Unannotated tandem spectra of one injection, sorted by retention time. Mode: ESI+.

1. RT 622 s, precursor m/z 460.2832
strong (>30%): 121.064 460.283
medium (5-30%): 148.111 255.160 340.225
weak (<5%): 107.084 135.104 136.111 202.121 216.137 283.167 338.210 341.230 445.259

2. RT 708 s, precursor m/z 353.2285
strong (>30%): 108.046 119.083 122.023 131.080 136.927 149.038 160.033 175.086 191.048 193.084 208.111 208.198 245.205 247.071

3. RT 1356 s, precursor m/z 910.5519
strong (>30%): 538.227 631.251 632.252 910.549
medium (5-30%): 313.271 537.224 555.234 556.237 581.213 582.215 587.260 588.264 613.239 614.242

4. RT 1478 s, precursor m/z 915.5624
strong (>30%): 605.238
medium (5-30%): 545.216 573.211 577.243 606.241 637.263
weak (<5%): 499.211 517.224 529.221 546.220 609.269 636.254 638.268 887.563

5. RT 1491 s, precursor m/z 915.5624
strong (>30%): 605.238
medium (5-30%): 545.216 573.210 577.242 606.240 637.263
weak (<5%): 517.221 529.221 546.218 555.198 609.268 636.256 638.267 887.563

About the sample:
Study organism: Environmental
Acquired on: Agilent 6545 LC/Q-TOF
Treatment: Spironolactone
Medium: GAM medium
Title: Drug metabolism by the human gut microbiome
